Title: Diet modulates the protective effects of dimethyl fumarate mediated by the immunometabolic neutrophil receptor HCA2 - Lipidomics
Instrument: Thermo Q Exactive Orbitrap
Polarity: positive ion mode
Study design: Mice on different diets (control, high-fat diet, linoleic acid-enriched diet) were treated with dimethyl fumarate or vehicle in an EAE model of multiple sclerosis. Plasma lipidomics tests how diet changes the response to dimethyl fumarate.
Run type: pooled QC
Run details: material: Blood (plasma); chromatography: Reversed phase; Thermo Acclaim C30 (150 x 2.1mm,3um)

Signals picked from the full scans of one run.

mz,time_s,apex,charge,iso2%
1688.185,707,1.4e6,1,53
1645.700,707,1.3e6,1,-
1286.397,707,1.3e6,2,-
1692.202,707,1.2e6,-,-
1579.145,707,1.2e6,-,-
1277.410,707,1.0e6,-,-
1692.704,707,1.0e6,-,-
1298.900,707,9.9e5,2,-
1635.226,707,9.8e5,-,-
1654.207,707,9.8e5,1,-
1763.198,707,8.3e5,-,-
1560.195,707,7.6e5,-,-
859.100,707,7.0e5,-,-
1726.194,707,6.9e5,-,-
1245.408,707,6.8e5,1,-
1679.696,707,6.6e5,1,-
1294.886,707,6.5e5,2,-
1233.402,707,6.5e5,2,-
1273.392,707,6.2e5,2,-
916.557,707,6.0e5,-,-
1261.889,707,5.9e5,-,-
1632.692,707,5.8e5,-,-
1221.396,707,5.7e5,2,-
1062.560,707,4.7e5,-,-
895.666,707,4.4e5,-,-
1269.388,707,4.0e5,-,-
1589.169,711,2.4e6,1,-
1738.196,711,2.3e6,1,76
1714.193,711,2.3e6,1,41
1586.216,711,2.1e6,1,-
1608.201,711,1.8e6,1,-
842.602,711,1.6e6,1,-
836.110,711,1.1e6,-,-
864.573,711,1.1e6,1,-
1633.701,711,9.4e5,1,-
1320.391,711,9.3e5,2,-
813.722,711,9.2e5,-,-
1637.226,711,8.2e5,-,-
1682.207,711,8.0e5,-,-
1640.697,711,5.8e5,-,-
1307.887,711,4.7e5,2,-
850.571,714,2.4e6,1,21
791.615,714,1.8e6,1,-
798.542,714,1.3e6,-,-
835.100,714,1.2e6,-,-
871.664,714,8.6e5,-,-
1628.191,714,7.1e5,1,-
824.111,714,5.5e5,-,-
820.521,714,5.5e5,-,-
1607.217,714,5.4e5,-,-
917.605,714,4.5e5,-,-
775.528,714,4.3e5,-,-
1262.392,714,4.2e5,-,-
940.603,714,3.6e5,-,-
919.576,717,1.9e6,1,-
970.574,717,1.9e6,1,18
892.557,717,9.3e5,-,-
1039.567,717,5.7e5,-,-
1605.201,717,4.8e5,-,-
917.561,717,3.0e5,-,-
742.574,720,5.9e6,1,-
816.588,720,2.0e6,1,-
613.556,720,2.0e6,1,-
829.605,720,7.2e5,-,-
1554.185,720,7.0e5,1,-
1195.396,720,3.5e5,-,-
764.618,720,3.1e5,-,-
1580.200,723,1.2e6,1,65
1636.225,723,6.4e5,-,-
629.552,723,6.0e5,-,-
720.657,723,2.4e5,-,-
1208.899,723,2.1e5,-,-
1038.561,726,9.3e5,-,-
771.640,726,8.0e5,-,-
1559.217,726,7.6e5,1,-
872.655,726,7.3e5,1,-
1468.893,726,7.2e5,1,37
1106.551,726,6.7e5,1,-
754.575,726,6.0e5,1,-
781.558,726,4.2e5,-,-
866.655,726,3.8e5,-,-
886.629,726,3.8e5,1,-
639.572,726,3.7e5,-,-
1490.875,726,3.6e5,1,-
1638.234,726,3.5e5,-,-
1207.397,726,3.1e5,2,-
664.458,726,3.0e5,-,-
1612.233,726,2.8e5,-,-
802.098,726,2.7e5,-,-
1194.391,726,2.5e5,-,-
793.621,726,2.2e5,-,-
747.541,726,2.1e5,-,-
846.599,729,7.3e6,1,-
914.586,729,1.7e6,1,-
944.556,729,3.7e5,1,-
1012.546,729,3.2e5,-,-
1375.077,729,3.1e5,1,49
1052.578,729,3.1e5,-,-
732.554,729,2.8e5,-,-
824.698,729,2.8e5,-,-
853.568,729,2.4e5,-,-
1080.534,729,2.3e5,-,-
1120.564,729,2.3e5,-,-
972.545,729,2.3e5,-,-
905.564,729,2.1e5,-,-
1050.564,729,2.1e5,-,-
862.583,729,2.0e5,-,-
1055.555,729,1.9e5,-,-
1309.062,729,1.7e5,-,-
824.536,729,1.7e5,-,-
1242.524,729,1.7e5,-,-
563.465,731,1.7e6,1,-
861.685,731,4.5e5,1,-
827.665,731,3.0e5,1,-
901.576,731,2.9e5,-,-
982.576,731,2.8e5,1,-
804.591,731,2.4e5,-,-
866.540,731,1.8e5,-,-
794.571,733,2.3e6,1,-
617.515,733,2.6e5,-,-
931.579,733,2.5e5,1,-
599.504,733,2.3e5,-,-
709.516,733,2.2e5,-,-
631.567,734,2.1e6,1,12
639.497,734,2.0e6,1,8
702.545,734,1.1e6,1,-
908.625,734,8.0e5,1,17
913.578,734,6.5e5,-,-
634.542,734,5.9e5,-,-
686.574,734,5.6e5,1,-
653.551,734,5.1e5,1,-
816.551,734,4.5e5,1,-
935.564,734,4.0e5,1,-
669.546,734,2.9e5,-,-
630.555,734,2.6e5,-,-
724.528,734,2.4e5,1,-
1401.093,734,2.3e5,-,-
546.489,734,2.1e5,-,-
691.529,736,1.4e6,1,9
770.571,736,1.1e6,1,-
584.526,736,4.1e5,1,-
792.554,736,2.9e5,1,-
605.455,736,2.1e5,-,-
778.577,739,7.5e6,1,12
589.481,739,4.9e6,1,7
637.557,739,1.6e6,1,-
800.560,739,1.3e6,1,-
822.541,739,8.6e5,1,-
774.631,739,8.2e5,-,-
549.489,739,7.8e5,1,-
890.528,739,3.9e5,-,-
1155.974,739,2.9e5,1,-
853.608,739,2.8e5,-,-
822.637,741,5.6e6,1,-
660.558,741,3.3e6,1,11
958.691,741,2.7e6,1,23
643.531,741,1.5e6,1,-
844.620,741,1.1e6,1,-
589.556,741,9.9e5,1,-
625.520,741,9.8e5,1,-
681.486,741,9.6e5,1,14
679.432,741,4.4e5,-,-
980.675,741,4.2e5,1,-
1451.108,741,3.0e5,-,-
339.290,741,2.9e5,-,-
880.550,741,2.0e5,-,-
413.267,741,1.7e5,-,-
890.587,744,2.6e6,1,-
792.589,744,7.0e5,1,-
696.558,744,6.7e5,-,-
728.561,744,4.3e5,-,-
701.512,744,4.3e5,-,-
1503.135,744,2.8e5,1,-
932.499,744,2.5e5,-,-
1412.116,744,2.5e5,-,-
1026.562,744,2.4e5,-,-
818.603,747,9.4e6,1,-
615.496,747,4.6e6,1,-
770.606,747,3.9e6,1,-
984.706,747,2.0e6,1,22
774.543,747,2.0e6,1,-
1526.867,747,1.5e6,1,46
611.541,747,1.3e6,1,-
605.551,747,1.3e6,1,-
886.591,747,6.3e5,1,-
1515.876,747,5.6e5,2,-
1477.123,747,5.4e5,1,44
1594.856,747,5.0e5,1,55
1175.239,747,4.9e5,-,-
1590.181,747,4.7e5,1,-
1416.109,747,4.0e5,-,-
907.575,747,3.8e5,1,-
958.573,747,3.8e5,1,-
864.509,747,3.6e5,-,-
1453.118,747,2.6e5,-,-
859.664,747,2.3e5,-,-
1402.095,747,2.3e5,-,-
826.560,747,2.3e5,-,-
928.602,750,1.5e6,1,24
774.930,750,1.2e6,2,-
